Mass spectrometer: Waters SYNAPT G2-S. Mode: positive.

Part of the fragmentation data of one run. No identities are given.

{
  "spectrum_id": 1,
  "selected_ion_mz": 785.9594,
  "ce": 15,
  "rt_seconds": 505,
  "peakList": [[783.992, 100], [782.722, 68], [763.269, 55], [759.667, 68], [748.127, 62], [700.143, 64], [686.563, 81], [136.075, 73], [129.102, 76], [120.081, 96], [110.071, 57], [86.096, 100], [84.080, 82], [72.081, 62]]
}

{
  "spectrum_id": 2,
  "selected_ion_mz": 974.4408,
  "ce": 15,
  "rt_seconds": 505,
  "peakList": [[971.942, 70], [970.221, 100], [967.732, 51], [967.660, 75], [964.451, 61], [963.755, 67], [954.030, 64], [942.556, 70], [911.560, 52], [908.167, 72], [906.971, 56], [902.964, 51], [897.563, 58], [796.267, 53]]
}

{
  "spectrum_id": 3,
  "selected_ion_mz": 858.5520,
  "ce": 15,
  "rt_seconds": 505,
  "peakList": [[852.842, 47], [852.769, 40], [849.063, 40], [828.499, 50], [827.974, 37], [820.664, 100], [800.047, 50], [760.841, 57], [684.685, 39], [136.075, 53], [129.101, 49], [120.080, 55], [86.095, 49], [84.080, 45]]
}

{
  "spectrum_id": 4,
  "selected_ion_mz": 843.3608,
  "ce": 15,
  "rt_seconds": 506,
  "peakList": [[841.789, 73], [836.013, 68], [793.600, 83], [778.334, 90], [756.772, 80], [754.863, 76], [745.876, 85], [733.482, 68], [687.844, 72], [136.074, 72], [129.102, 100], [120.080, 92], [86.096, 80], [84.082, 86]]
}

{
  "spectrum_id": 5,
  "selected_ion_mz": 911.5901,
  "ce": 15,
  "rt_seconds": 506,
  "peakList": [[910.027, 82], [901.404, 100], [889.197, 50], [884.304, 56], [881.264, 70], [880.005, 50], [875.810, 57], [849.512, 48], [827.188, 55], [724.001, 52], [136.073, 52], [129.102, 78], [120.079, 56], [86.096, 63]]
}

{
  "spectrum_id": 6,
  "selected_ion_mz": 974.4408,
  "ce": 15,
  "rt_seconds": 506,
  "peakList": [[972.273, 78], [965.009, 51], [963.445, 50], [960.318, 100], [954.762, 67], [950.750, 66], [949.121, 56], [944.246, 50], [939.237, 49], [935.625, 57], [922.399, 62], [914.609, 51], [892.524, 52], [788.911, 72]]
}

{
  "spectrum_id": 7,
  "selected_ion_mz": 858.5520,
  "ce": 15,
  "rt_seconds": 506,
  "peakList": [[853.921, 67], [842.291, 70], [831.092, 55], [816.952, 54], [808.286, 78], [751.832, 57], [738.270, 56], [136.075, 62], [129.103, 58], [120.080, 100], [110.071, 53], [86.097, 65], [84.080, 56], [70.065, 52]]
}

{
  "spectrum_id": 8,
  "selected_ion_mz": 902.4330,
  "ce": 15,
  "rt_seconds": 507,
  "peakList": [[900.190, 75], [878.707, 60], [861.708, 63], [858.682, 64], [849.457, 71], [837.805, 93], [826.516, 57], [779.853, 70], [227.276, 80], [130.014, 57], [120.080, 69], [113.840, 100], [101.866, 57], [55.001, 72]]
}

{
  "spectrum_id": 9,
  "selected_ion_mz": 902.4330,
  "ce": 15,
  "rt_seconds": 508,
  "peakList": [[900.441, 67], [878.851, 50], [864.843, 58], [844.501, 100], [806.086, 93], [782.066, 52], [754.677, 57], [742.361, 49], [688.567, 61], [619.305, 64], [136.076, 48], [129.101, 47], [120.081, 87], [86.096, 62]]
}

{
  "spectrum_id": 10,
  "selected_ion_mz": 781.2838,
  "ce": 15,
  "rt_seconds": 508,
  "peakList": [[779.401, 66], [762.401, 48], [760.009, 73], [750.593, 46], [746.828, 50], [728.991, 63], [674.951, 56], [649.881, 57], [136.076, 100], [129.102, 84], [120.079, 62], [110.070, 52], [84.080, 53], [70.065, 89]]
}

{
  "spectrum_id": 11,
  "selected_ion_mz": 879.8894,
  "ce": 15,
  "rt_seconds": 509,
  "peakList": [[877.906, 54], [864.108, 56], [860.765, 66], [855.423, 97], [853.787, 86], [852.600, 62], [848.479, 54], [809.380, 52], [782.087, 50], [765.460, 68], [742.295, 48], [733.193, 100], [129.100, 71], [120.080, 65]]
}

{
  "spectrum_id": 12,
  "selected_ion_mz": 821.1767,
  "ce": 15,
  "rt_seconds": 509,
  "peakList": [[807.779, 65], [593.876, 94], [161.936, 65], [142.937, 95], [117.139, 68], [116.881, 77], [109.051, 59], [104.063, 100], [86.096, 65], [82.893, 59], [80.107, 62], [76.995, 80], [52.075, 68], [52.013, 70]]
}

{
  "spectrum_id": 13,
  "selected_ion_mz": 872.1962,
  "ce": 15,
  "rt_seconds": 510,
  "peakList": [[869.003, 92], [867.432, 63], [860.910, 92], [851.538, 74], [850.247, 72], [849.923, 79], [840.218, 82], [805.921, 67], [799.565, 62], [788.803, 66], [788.778, 90], [129.102, 100], [120.081, 86], [86.095, 71]]
}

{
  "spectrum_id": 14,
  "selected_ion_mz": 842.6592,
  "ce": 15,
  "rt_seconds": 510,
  "peakList": [[840.309, 54], [832.503, 46], [827.146, 40], [823.700, 39], [803.620, 48], [794.960, 48], [785.852, 54], [752.120, 46], [722.605, 40], [680.061, 46], [136.075, 68], [129.101, 100], [120.080, 74], [86.095, 48]]
}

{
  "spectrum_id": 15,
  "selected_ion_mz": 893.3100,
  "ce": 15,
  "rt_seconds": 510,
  "peakList": [[891.719, 76], [890.502, 90], [889.889, 64], [888.309, 82], [886.316, 61], [880.763, 63], [870.590, 63], [857.638, 87], [856.639, 96], [796.112, 69], [136.075, 75], [129.102, 100], [120.080, 75], [84.080, 73]]
}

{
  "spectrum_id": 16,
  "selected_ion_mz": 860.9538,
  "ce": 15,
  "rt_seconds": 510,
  "peakList": [[856.057, 78], [847.130, 62], [844.953, 52], [837.654, 58], [822.784, 57], [814.513, 77], [801.852, 55], [800.977, 84], [759.884, 53], [299.053, 100], [136.076, 53], [129.101, 63], [120.081, 89], [86.096, 60]]
}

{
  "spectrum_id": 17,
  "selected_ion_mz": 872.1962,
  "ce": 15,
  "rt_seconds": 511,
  "peakList": [[870.571, 58], [865.424, 48], [854.164, 61], [832.728, 84], [823.192, 56], [813.788, 70], [809.834, 84], [761.350, 61], [749.749, 46], [567.491, 57], [129.103, 57], [120.081, 57], [86.097, 100], [70.065, 48]]
}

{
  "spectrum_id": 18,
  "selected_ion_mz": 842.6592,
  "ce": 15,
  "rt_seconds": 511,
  "peakList": [[840.752, 45], [828.848, 48], [826.194, 60], [824.411, 51], [822.433, 100], [794.274, 83], [760.747, 56], [751.557, 46], [727.835, 43], [159.090, 46], [136.075, 68], [129.103, 64], [120.080, 90], [86.097, 69]]
}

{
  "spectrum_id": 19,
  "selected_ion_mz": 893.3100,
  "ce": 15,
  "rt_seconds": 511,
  "peakList": [[891.403, 58], [885.917, 44], [872.337, 66], [859.172, 50], [844.184, 61], [827.408, 51], [822.543, 97], [789.540, 47], [717.420, 44], [129.101, 83], [120.081, 100], [110.072, 44], [86.096, 50], [84.080, 62]]
}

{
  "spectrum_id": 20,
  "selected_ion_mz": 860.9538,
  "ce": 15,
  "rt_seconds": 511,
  "peakList": [[859.347, 52], [856.015, 74], [854.458, 67], [849.609, 72], [837.525, 70], [817.511, 69], [806.029, 65], [803.373, 56], [799.381, 62], [790.826, 53], [136.076, 75], [129.102, 100], [120.081, 60], [86.096, 59]]
}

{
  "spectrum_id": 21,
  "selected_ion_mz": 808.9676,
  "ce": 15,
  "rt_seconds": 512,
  "peakList": [[794.091, 51], [792.712, 63], [787.329, 60], [777.875, 66], [763.427, 55], [760.973, 56], [754.347, 69], [247.012, 100], [137.063, 48], [120.080, 49], [118.134, 64], [84.945, 57], [79.891, 53], [70.976, 76]]
}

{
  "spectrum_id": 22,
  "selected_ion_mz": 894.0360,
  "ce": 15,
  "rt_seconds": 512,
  "peakList": [[890.471, 41], [890.163, 43], [889.143, 59], [888.022, 42], [884.600, 51], [882.207, 56], [879.191, 72], [874.450, 39], [843.600, 60], [837.342, 41], [715.939, 40], [129.102, 100], [120.081, 64], [84.081, 45]]
}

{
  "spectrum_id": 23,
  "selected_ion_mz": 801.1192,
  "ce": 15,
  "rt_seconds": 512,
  "peakList": [[795.099, 65], [792.612, 91], [780.098, 48], [770.799, 55], [768.958, 47], [766.296, 62], [727.369, 51], [720.336, 100], [136.076, 64], [129.102, 91], [120.080, 77], [86.096, 58], [84.080, 52], [70.065, 48]]
}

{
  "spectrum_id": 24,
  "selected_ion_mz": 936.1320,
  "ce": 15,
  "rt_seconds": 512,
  "peakList": [[933.431, 71], [926.624, 82], [926.350, 56], [914.662, 60], [914.272, 100], [909.985, 69], [892.805, 54], [880.145, 54], [869.498, 76], [759.291, 67], [728.165, 92], [226.906, 64], [129.101, 59], [120.081, 64]]
}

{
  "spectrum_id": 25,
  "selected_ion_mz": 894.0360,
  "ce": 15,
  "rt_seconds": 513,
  "peakList": [[887.548, 73], [885.931, 46], [881.105, 42], [855.672, 43], [829.776, 54], [813.812, 44], [781.399, 53], [736.022, 80], [717.426, 46], [688.343, 47], [129.102, 100], [86.097, 55], [84.081, 81], [84.044, 44]]
}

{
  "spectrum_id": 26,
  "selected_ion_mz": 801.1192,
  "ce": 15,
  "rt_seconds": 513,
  "peakList": [[792.025, 99], [790.436, 96], [784.282, 61], [781.490, 69], [698.744, 54], [697.733, 52], [674.928, 59], [674.839, 61], [159.091, 70], [129.102, 82], [120.081, 100], [110.072, 70], [86.096, 67], [84.081, 74]]
}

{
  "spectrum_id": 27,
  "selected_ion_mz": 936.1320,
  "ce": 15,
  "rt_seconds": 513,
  "peakList": [[927.292, 70], [920.251, 63], [918.651, 60], [918.138, 90], [908.057, 61], [901.660, 57], [899.891, 100], [888.283, 96], [874.870, 57], [863.464, 79], [788.702, 88], [783.252, 72], [120.080, 86], [86.096, 75]]
}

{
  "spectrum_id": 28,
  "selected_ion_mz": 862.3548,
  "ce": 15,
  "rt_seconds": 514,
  "peakList": [[854.427, 100], [853.178, 73], [847.686, 69], [837.362, 72], [807.215, 87], [793.900, 89], [785.824, 67], [775.669, 86], [756.874, 72], [355.747, 65], [193.129, 63], [165.963, 65], [80.936, 92], [61.939, 62]]
}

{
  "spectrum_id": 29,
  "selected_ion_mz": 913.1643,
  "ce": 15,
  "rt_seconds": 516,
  "peakList": [[911.611, 51], [909.021, 63], [898.072, 62], [896.535, 74], [868.997, 93], [863.741, 60], [861.167, 100], [848.960, 53], [847.755, 81], [842.268, 69], [803.068, 58], [768.493, 83], [741.876, 51], [120.081, 57]]
}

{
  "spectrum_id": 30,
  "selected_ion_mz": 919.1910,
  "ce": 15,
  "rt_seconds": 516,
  "peakList": [[910.357, 68], [909.598, 42], [906.049, 48], [894.098, 72], [892.150, 54], [889.764, 47], [885.673, 45], [881.119, 46], [877.158, 47], [830.498, 59], [829.820, 100], [136.075, 49], [129.101, 45], [120.081, 46]]
}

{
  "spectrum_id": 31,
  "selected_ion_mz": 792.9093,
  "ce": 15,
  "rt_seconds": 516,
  "peakList": [[784.541, 95], [763.190, 45], [723.772, 62], [713.671, 49], [713.023, 46], [709.252, 72], [690.420, 44], [681.748, 48], [136.076, 85], [129.102, 70], [120.080, 100], [86.095, 87], [84.080, 73], [84.044, 49]]
}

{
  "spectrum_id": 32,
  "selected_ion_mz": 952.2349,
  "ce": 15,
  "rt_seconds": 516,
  "peakList": [[942.211, 67], [938.491, 67], [922.923, 92], [922.297, 73], [920.733, 77], [919.170, 72], [880.689, 88], [865.615, 69], [796.621, 82], [754.385, 100], [751.482, 76], [129.101, 81], [120.080, 77], [86.097, 79]]
}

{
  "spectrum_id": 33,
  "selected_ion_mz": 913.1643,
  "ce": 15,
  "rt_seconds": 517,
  "peakList": [[907.966, 56], [905.206, 70], [899.765, 100], [898.596, 53], [889.718, 57], [887.573, 48], [879.601, 56], [874.749, 56], [874.691, 72], [870.279, 53], [861.373, 48], [860.772, 52], [817.098, 55], [796.032, 56]]
}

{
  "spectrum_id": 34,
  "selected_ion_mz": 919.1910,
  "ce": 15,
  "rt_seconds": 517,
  "peakList": [[917.466, 93], [914.871, 55], [909.989, 81], [908.446, 61], [907.557, 57], [873.170, 61], [871.307, 74], [856.227, 59], [834.217, 58], [803.404, 60], [787.834, 53], [750.339, 72], [728.892, 100], [86.096, 58]]
}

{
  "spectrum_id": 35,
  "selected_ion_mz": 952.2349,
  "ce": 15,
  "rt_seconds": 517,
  "peakList": [[949.989, 68], [949.764, 63], [948.504, 63], [948.195, 70], [932.774, 100], [905.990, 78], [898.349, 77], [883.800, 86], [858.946, 74], [829.973, 63], [822.834, 66], [818.506, 70], [129.101, 70], [86.097, 89]]
}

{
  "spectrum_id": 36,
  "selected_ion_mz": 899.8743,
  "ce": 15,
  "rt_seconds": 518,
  "peakList": [[878.060, 57], [856.914, 64], [846.676, 58], [838.203, 58], [810.845, 62], [799.800, 63], [764.844, 67], [734.896, 57], [159.111, 82], [89.978, 57], [69.926, 100], [64.904, 56], [59.918, 59], [58.973, 56]]
}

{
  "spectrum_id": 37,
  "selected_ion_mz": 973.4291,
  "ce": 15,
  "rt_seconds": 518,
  "peakList": [[968.752, 100], [965.326, 65], [964.454, 62], [952.970, 45], [951.901, 81], [939.492, 44], [935.038, 72], [913.415, 65], [910.132, 64], [888.138, 49], [881.006, 58], [839.593, 48], [818.553, 62], [120.082, 43]]
}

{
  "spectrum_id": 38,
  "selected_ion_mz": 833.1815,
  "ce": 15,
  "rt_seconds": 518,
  "peakList": [[827.830, 63], [826.934, 47], [823.578, 85], [813.684, 74], [812.046, 50], [792.484, 68], [773.362, 52], [729.912, 64], [686.853, 51], [136.075, 57], [129.103, 100], [120.081, 89], [86.097, 48], [84.080, 50]]
}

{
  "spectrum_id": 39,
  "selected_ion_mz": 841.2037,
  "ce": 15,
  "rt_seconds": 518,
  "peakList": [[823.276, 56], [818.242, 58], [815.783, 56], [788.918, 62], [784.359, 53], [756.689, 52], [225.974, 100], [138.866, 65], [136.075, 66], [129.102, 67], [120.081, 77], [110.071, 53], [86.096, 56], [70.065, 57]]
}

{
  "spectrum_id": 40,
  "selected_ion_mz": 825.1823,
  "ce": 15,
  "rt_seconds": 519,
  "peakList": [[823.518, 65], [821.794, 64], [816.674, 59], [816.512, 55], [811.498, 53], [810.434, 83], [797.646, 56], [792.864, 57], [781.877, 63], [757.408, 73], [753.093, 65], [136.075, 65], [129.103, 62], [120.081, 100]]
}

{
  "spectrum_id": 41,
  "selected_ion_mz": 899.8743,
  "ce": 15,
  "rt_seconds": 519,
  "peakList": [[897.615, 90], [894.070, 50], [886.796, 55], [880.821, 55], [876.807, 73], [873.163, 100], [868.792, 53], [867.702, 66], [839.893, 80], [838.504, 48], [129.103, 51], [120.079, 56], [86.097, 54], [84.081, 46]]
}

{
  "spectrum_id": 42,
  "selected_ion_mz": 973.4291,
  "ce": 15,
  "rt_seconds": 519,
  "peakList": [[968.736, 55], [960.438, 96], [958.044, 100], [957.209, 67], [952.708, 56], [938.727, 55], [933.007, 67], [931.786, 71], [915.667, 67], [897.510, 75], [886.368, 66], [846.618, 60], [846.179, 56], [129.103, 53]]
}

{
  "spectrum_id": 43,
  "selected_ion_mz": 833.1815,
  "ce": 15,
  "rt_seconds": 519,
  "peakList": [[828.289, 52], [823.127, 46], [821.466, 56], [810.223, 51], [805.921, 63], [797.816, 48], [788.873, 100], [758.081, 46], [734.155, 62], [585.051, 60], [136.075, 73], [129.102, 64], [120.081, 67], [86.096, 96]]
}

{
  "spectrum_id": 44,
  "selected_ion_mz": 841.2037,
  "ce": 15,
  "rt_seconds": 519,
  "peakList": [[839.485, 68], [838.200, 52], [835.831, 52], [829.132, 55], [826.732, 100], [816.801, 73], [814.791, 67], [756.351, 76], [750.553, 100], [717.477, 90], [717.422, 66], [129.101, 90], [120.080, 55], [86.097, 90]]
}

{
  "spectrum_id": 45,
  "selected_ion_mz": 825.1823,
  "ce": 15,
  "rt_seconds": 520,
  "peakList": [[822.772, 63], [818.211, 56], [814.788, 63], [798.954, 50], [793.543, 52], [773.214, 77], [752.531, 53], [726.663, 62], [712.620, 56], [711.711, 71], [136.076, 100], [129.102, 58], [86.096, 73], [84.081, 71]]
}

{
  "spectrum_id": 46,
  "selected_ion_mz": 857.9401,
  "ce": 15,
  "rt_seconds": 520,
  "peakList": [[854.526, 71], [845.065, 59], [840.676, 71], [836.954, 100], [832.549, 85], [803.983, 61], [793.826, 67], [779.372, 63], [779.029, 75], [774.345, 65], [515.409, 57], [203.963, 67], [116.924, 80], [89.904, 64]]
}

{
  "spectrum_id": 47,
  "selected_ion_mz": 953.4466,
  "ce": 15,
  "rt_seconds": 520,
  "peakList": [[949.938, 90], [947.685, 68], [947.621, 63], [933.511, 67], [932.596, 100], [924.794, 63], [921.987, 100], [901.166, 69], [871.003, 67], [830.076, 83], [826.585, 76], [763.954, 63], [129.102, 83], [120.081, 68]]
}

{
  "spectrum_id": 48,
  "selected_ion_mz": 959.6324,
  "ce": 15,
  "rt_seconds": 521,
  "peakList": [[956.110, 67], [944.857, 81], [941.145, 61], [940.408, 44], [936.810, 50], [924.350, 45], [915.948, 100], [907.276, 42], [905.366, 42], [901.457, 56], [872.320, 39], [862.354, 39], [856.702, 52], [757.868, 39]]
}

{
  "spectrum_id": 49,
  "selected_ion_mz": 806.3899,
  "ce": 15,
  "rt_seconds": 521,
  "peakList": [[804.634, 75], [801.107, 100], [800.664, 55], [799.473, 52], [765.366, 93], [726.910, 48], [718.623, 50], [706.959, 55], [680.379, 54], [574.931, 54], [136.075, 76], [129.101, 56], [86.097, 50], [84.080, 71]]
}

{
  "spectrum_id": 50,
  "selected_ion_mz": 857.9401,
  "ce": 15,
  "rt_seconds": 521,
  "peakList": [[855.029, 78], [854.267, 66], [851.420, 54], [844.855, 65], [826.659, 70], [800.248, 73], [787.177, 55], [785.988, 84], [774.612, 100], [749.970, 70], [738.943, 61], [693.076, 66], [136.075, 71], [129.101, 80]]
}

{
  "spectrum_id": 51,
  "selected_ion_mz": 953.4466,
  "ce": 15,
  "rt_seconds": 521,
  "peakList": [[953.434, 52], [949.441, 56], [936.018, 100], [930.995, 61], [924.839, 57], [916.370, 80], [914.208, 51], [909.259, 50], [904.246, 99], [875.451, 59], [834.768, 82], [813.799, 64], [136.075, 68], [129.102, 90]]
}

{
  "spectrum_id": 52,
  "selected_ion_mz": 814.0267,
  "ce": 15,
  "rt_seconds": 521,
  "peakList": [[795.823, 53], [770.387, 69], [769.919, 60], [765.404, 59], [754.926, 54], [736.637, 73], [708.769, 87], [136.076, 70], [129.102, 100], [121.933, 94], [120.081, 59], [86.097, 74], [84.080, 68], [70.065, 56]]
}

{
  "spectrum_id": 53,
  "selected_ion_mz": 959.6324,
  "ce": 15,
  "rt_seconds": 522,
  "peakList": [[953.119, 73], [950.970, 97], [950.407, 64], [939.404, 60], [931.238, 59], [927.035, 100], [920.956, 53], [918.598, 54], [913.785, 63], [912.759, 70], [874.817, 53], [842.126, 70], [817.076, 61], [748.726, 54]]
}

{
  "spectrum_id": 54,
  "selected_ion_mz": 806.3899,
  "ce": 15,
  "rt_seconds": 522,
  "peakList": [[785.427, 63], [779.659, 63], [776.318, 64], [774.950, 63], [737.949, 64], [735.030, 82], [730.692, 69], [710.486, 60], [703.053, 67], [695.683, 63], [136.076, 68], [129.102, 100], [120.081, 79], [84.080, 80]]
}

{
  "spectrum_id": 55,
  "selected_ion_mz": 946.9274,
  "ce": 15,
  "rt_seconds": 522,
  "peakList": [[942.648, 76], [917.515, 100], [917.288, 64], [915.604, 91], [899.689, 67], [873.496, 75], [858.341, 97], [847.077, 76], [818.107, 92], [807.779, 65], [188.022, 67], [158.911, 65], [85.895, 75], [51.052, 69]]
}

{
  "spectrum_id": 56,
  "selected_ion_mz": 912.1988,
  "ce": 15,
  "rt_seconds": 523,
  "peakList": [[906.830, 100], [903.177, 64], [899.522, 65], [895.846, 79], [861.317, 77], [855.960, 75], [833.083, 72], [829.898, 77], [821.434, 66], [812.364, 61], [804.851, 62], [761.399, 73], [129.102, 80], [120.080, 67]]
}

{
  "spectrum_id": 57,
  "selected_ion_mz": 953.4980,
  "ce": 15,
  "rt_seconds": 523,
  "peakList": [[949.073, 100], [945.979, 74], [942.037, 57], [919.921, 62], [918.682, 88], [913.128, 52], [905.005, 50], [885.217, 58], [838.039, 65], [836.835, 50], [817.410, 57], [138.177, 52], [136.076, 50], [120.081, 80]]
}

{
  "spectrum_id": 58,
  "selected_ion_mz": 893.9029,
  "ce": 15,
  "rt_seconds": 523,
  "peakList": [[893.906, 100], [891.658, 50], [886.434, 39], [867.966, 48], [862.548, 68], [834.261, 56], [831.029, 43], [830.404, 41], [780.116, 39], [754.223, 45], [345.423, 46], [136.076, 51], [129.103, 54], [86.097, 49]]
}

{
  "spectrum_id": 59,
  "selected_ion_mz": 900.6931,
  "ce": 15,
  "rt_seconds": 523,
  "peakList": [[898.732, 64], [893.697, 80], [893.443, 61], [883.547, 100], [881.915, 91], [819.330, 63], [817.112, 58], [807.744, 64], [758.215, 74], [192.097, 54], [136.075, 71], [129.102, 56], [120.079, 56], [86.096, 68]]
}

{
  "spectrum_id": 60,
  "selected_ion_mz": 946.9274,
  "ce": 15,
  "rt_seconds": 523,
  "peakList": [[945.045, 57], [944.256, 100], [936.832, 82], [931.647, 51], [921.593, 67], [918.990, 44], [911.525, 60], [863.043, 51], [827.584, 47], [807.531, 45], [783.814, 84], [766.424, 45], [718.297, 41], [129.102, 57]]
}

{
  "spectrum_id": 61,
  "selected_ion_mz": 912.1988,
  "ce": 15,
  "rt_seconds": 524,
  "peakList": [[904.416, 72], [900.943, 57], [891.398, 88], [881.169, 63], [879.549, 70], [876.234, 69], [868.322, 57], [826.661, 62], [811.294, 56], [790.031, 73], [718.153, 100], [136.076, 65], [129.102, 60], [120.080, 70]]
}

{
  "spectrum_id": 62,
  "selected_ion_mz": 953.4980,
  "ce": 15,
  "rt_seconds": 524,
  "peakList": [[950.988, 70], [950.590, 50], [950.202, 68], [936.778, 58], [933.575, 100], [931.223, 58], [929.648, 69], [903.354, 61], [901.834, 52], [894.359, 48], [874.709, 50], [867.856, 61], [792.877, 60], [70.065, 49]]
}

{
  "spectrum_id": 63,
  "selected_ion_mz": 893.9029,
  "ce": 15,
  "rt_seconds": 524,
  "peakList": [[885.530, 94], [885.247, 56], [873.790, 51], [870.973, 79], [866.930, 70], [861.717, 63], [847.330, 48], [830.655, 61], [804.052, 49], [794.659, 50], [768.440, 100], [129.103, 52], [120.080, 61], [84.080, 49]]
}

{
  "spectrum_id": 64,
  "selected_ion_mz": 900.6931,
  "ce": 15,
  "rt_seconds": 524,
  "peakList": [[894.508, 59], [893.671, 60], [887.568, 65], [872.842, 52], [850.131, 98], [844.710, 95], [816.325, 66], [800.117, 65], [796.807, 59], [757.333, 100], [724.840, 56], [136.076, 65], [129.102, 62], [120.080, 65]]
}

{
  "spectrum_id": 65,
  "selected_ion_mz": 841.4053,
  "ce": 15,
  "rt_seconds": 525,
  "peakList": [[839.825, 75], [833.835, 56], [794.621, 61], [771.497, 51], [722.327, 62], [717.423, 64], [129.101, 65], [126.051, 51], [96.924, 55], [64.892, 89], [59.089, 56], [56.904, 79], [51.994, 91], [50.927, 100]]
}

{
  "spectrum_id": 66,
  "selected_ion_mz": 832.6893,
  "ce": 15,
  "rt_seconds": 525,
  "peakList": [[828.183, 100], [828.115, 56], [826.547, 84], [824.472, 68], [802.948, 77], [775.440, 54], [764.696, 51], [750.708, 58], [724.931, 49], [714.308, 85], [144.991, 88], [129.101, 73], [120.080, 55], [86.096, 58]]
}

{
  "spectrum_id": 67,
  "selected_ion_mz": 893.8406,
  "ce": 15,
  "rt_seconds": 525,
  "peakList": [[885.794, 95], [883.083, 58], [882.806, 53], [876.014, 67], [857.661, 83], [854.887, 78], [840.595, 100], [786.300, 67], [778.576, 53], [150.197, 68], [129.103, 99], [120.080, 62], [86.097, 54], [84.080, 60]]
}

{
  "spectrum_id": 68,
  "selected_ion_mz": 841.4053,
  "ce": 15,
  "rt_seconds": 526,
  "peakList": [[837.150, 52], [836.491, 60], [823.427, 100], [808.048, 56], [774.240, 45], [745.602, 85], [744.000, 46], [736.695, 55], [197.077, 48], [136.075, 53], [129.101, 99], [120.081, 74], [86.096, 45], [84.081, 62]]
}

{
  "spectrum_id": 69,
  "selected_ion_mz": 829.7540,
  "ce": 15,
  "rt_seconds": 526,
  "peakList": [[826.781, 57], [812.348, 55], [792.441, 64], [788.922, 75], [782.744, 58], [767.138, 55], [739.141, 62], [729.374, 70], [724.260, 71], [676.729, 75], [235.938, 55], [129.102, 83], [120.081, 100], [86.096, 64]]
}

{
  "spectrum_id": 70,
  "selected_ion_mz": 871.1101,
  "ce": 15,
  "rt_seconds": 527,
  "peakList": [[862.157, 69], [861.422, 80], [840.133, 87], [839.774, 64], [827.931, 62], [827.495, 60], [823.340, 55], [820.747, 59], [771.172, 100], [770.394, 70], [136.075, 94], [129.102, 93], [86.095, 59], [84.081, 63]]
}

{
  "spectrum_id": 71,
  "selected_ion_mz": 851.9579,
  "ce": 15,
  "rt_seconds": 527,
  "peakList": [[845.366, 65], [818.721, 100], [818.454, 96], [814.159, 61], [795.138, 72], [791.248, 89], [784.561, 73], [762.080, 84], [738.184, 61], [709.884, 57], [98.076, 59], [89.008, 83], [57.063, 57], [55.898, 74]]
}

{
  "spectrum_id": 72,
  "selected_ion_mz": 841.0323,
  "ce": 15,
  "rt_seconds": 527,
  "peakList": [[835.224, 75], [833.873, 94], [830.275, 54], [826.723, 63], [808.736, 45], [800.290, 64], [792.209, 48], [785.503, 71], [758.907, 52], [717.430, 54], [656.895, 50], [129.102, 100], [86.096, 67], [84.081, 92]]
}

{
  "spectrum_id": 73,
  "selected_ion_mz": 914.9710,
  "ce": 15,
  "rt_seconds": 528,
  "peakList": [[911.388, 58], [910.371, 76], [906.331, 76], [903.334, 88], [899.771, 100], [894.975, 61], [877.298, 65], [836.602, 84], [833.323, 73], [829.591, 94], [821.102, 61], [820.060, 66], [814.938, 92], [771.094, 59]]
}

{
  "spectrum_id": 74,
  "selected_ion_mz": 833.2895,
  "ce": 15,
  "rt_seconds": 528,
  "peakList": [[820.125, 100], [819.379, 62], [815.301, 55], [807.978, 55], [802.711, 62], [777.884, 52], [763.969, 99], [739.456, 48], [693.959, 52], [686.498, 76], [129.102, 76], [120.081, 85], [86.097, 55], [84.081, 79]]
}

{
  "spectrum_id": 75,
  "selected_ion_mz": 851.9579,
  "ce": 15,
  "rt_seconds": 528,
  "peakList": [[844.556, 58], [833.465, 47], [830.858, 48], [819.725, 44], [816.581, 100], [800.578, 45], [796.168, 56], [788.771, 46], [751.666, 60], [721.886, 66], [135.939, 75], [129.102, 71], [120.079, 45], [86.096, 58]]
}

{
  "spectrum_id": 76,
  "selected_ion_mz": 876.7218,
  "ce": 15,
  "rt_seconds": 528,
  "peakList": [[869.220, 55], [857.548, 59], [833.262, 53], [828.039, 80], [812.621, 55], [808.722, 68], [804.606, 59], [800.367, 60], [718.428, 75], [713.840, 53], [156.887, 57], [120.080, 57], [110.055, 100], [84.080, 54]]
}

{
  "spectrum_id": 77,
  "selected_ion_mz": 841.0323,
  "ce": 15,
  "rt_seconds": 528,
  "peakList": [[839.261, 48], [830.722, 74], [817.405, 49], [815.132, 57], [784.691, 44], [774.116, 47], [756.782, 44], [717.426, 47], [699.392, 42], [136.076, 52], [129.102, 64], [120.081, 82], [86.097, 100], [84.081, 81]]
}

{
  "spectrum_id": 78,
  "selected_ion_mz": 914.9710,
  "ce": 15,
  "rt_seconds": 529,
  "peakList": [[912.642, 55], [902.461, 100], [899.273, 58], [897.118, 50], [863.557, 49], [835.346, 46], [814.702, 49], [813.049, 54], [796.134, 47], [783.593, 43], [773.983, 43], [136.076, 62], [120.080, 46], [86.096, 46]]
}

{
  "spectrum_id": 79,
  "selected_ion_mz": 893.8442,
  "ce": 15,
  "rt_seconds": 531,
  "peakList": [[890.997, 65], [883.736, 61], [869.859, 83], [829.352, 78], [753.338, 69], [146.035, 70], [129.101, 56], [98.062, 67], [81.989, 62], [75.085, 56], [70.064, 68], [60.903, 100], [54.913, 84], [52.018, 65]]
}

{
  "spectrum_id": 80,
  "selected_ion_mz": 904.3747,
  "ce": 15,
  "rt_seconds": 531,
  "peakList": [[902.527, 52], [902.265, 53], [897.561, 86], [893.296, 87], [892.910, 61], [890.408, 70], [862.406, 58], [847.818, 70], [840.794, 50], [822.017, 57], [784.968, 72], [735.023, 70], [655.162, 100], [86.096, 58]]
}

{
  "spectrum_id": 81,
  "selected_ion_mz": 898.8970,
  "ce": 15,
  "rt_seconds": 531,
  "peakList": [[897.089, 48], [895.816, 90], [893.188, 50], [893.120, 100], [888.055, 52], [884.349, 80], [879.140, 51], [871.537, 59], [840.869, 100], [838.038, 65], [808.700, 50], [790.170, 65], [779.071, 82], [86.097, 44]]
}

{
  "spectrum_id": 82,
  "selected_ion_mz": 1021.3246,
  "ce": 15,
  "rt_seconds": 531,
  "peakList": [[1021.310, 100], [1019.676, 61], [1018.932, 62], [1012.679, 48], [991.844, 47], [987.648, 36], [971.114, 46], [966.853, 42], [960.059, 54], [951.260, 67], [947.104, 43], [937.373, 52], [925.078, 35], [888.288, 35]]
}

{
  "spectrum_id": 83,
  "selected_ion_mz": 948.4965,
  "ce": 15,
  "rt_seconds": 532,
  "peakList": [[937.002, 76], [935.509, 78], [931.282, 47], [908.722, 40], [907.509, 100], [905.017, 42], [858.328, 61], [853.302, 50], [806.830, 43], [798.550, 45], [764.912, 42], [722.127, 38], [136.075, 39], [86.096, 49]]
}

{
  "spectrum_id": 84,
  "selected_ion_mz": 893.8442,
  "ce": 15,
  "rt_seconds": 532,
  "peakList": [[891.967, 48], [891.898, 100], [890.121, 50], [883.092, 70], [882.026, 64], [877.464, 72], [870.140, 71], [868.043, 51], [853.543, 66], [830.702, 86], [830.001, 80], [823.725, 73], [139.961, 98], [120.081, 62]]
}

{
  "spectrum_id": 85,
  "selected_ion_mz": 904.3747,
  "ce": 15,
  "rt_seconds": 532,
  "peakList": [[899.698, 68], [894.562, 100], [877.257, 63], [875.854, 90], [853.021, 61], [852.447, 59], [851.057, 59], [831.626, 60], [814.540, 55], [796.766, 65], [770.256, 72], [129.102, 60], [120.080, 76], [86.096, 69]]
}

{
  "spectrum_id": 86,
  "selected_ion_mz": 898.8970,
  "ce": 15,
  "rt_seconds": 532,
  "peakList": [[898.896, 49], [886.109, 60], [885.378, 41], [879.293, 40], [871.079, 99], [863.076, 45], [849.019, 59], [825.369, 43], [822.910, 100], [797.581, 45], [720.717, 67], [136.075, 43], [129.102, 51], [120.081, 49]]
}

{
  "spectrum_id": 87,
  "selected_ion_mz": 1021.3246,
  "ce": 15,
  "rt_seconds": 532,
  "peakList": [[1021.316, 73], [1019.733, 47], [1019.032, 37], [1015.378, 37], [1015.160, 35], [1007.992, 34], [1004.259, 37], [996.861, 53], [915.952, 51], [886.161, 100], [858.029, 41], [798.250, 34], [650.327, 39], [136.076, 35]]
}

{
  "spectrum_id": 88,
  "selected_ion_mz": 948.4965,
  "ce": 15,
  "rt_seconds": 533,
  "peakList": [[946.275, 56], [945.724, 57], [943.473, 90], [941.014, 100], [936.559, 55], [935.827, 58], [926.386, 46], [926.190, 88], [924.322, 87], [915.462, 61], [905.787, 47], [834.932, 79], [817.758, 71], [766.870, 51]]
}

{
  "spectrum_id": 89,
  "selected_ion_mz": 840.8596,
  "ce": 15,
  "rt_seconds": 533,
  "peakList": [[838.054, 73], [836.891, 47], [835.873, 59], [834.438, 85], [830.800, 64], [830.438, 60], [738.416, 100], [704.158, 46], [134.914, 77], [129.103, 66], [99.075, 72], [64.908, 53], [58.975, 83], [56.970, 70]]
}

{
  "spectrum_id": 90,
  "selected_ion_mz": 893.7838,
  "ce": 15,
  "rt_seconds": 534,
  "peakList": [[891.838, 53], [891.484, 66], [890.823, 100], [889.843, 60], [884.662, 64], [860.763, 50], [854.197, 84], [841.640, 52], [821.310, 52], [814.219, 82], [779.967, 60], [129.102, 63], [120.080, 79], [86.096, 59]]
}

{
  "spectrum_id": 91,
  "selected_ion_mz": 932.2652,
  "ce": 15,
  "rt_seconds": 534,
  "peakList": [[928.452, 68], [923.440, 58], [920.172, 63], [918.565, 65], [902.250, 83], [882.123, 55], [870.396, 51], [845.597, 93], [844.832, 72], [844.311, 65], [840.581, 100], [786.810, 68], [774.733, 69], [752.181, 54]]
}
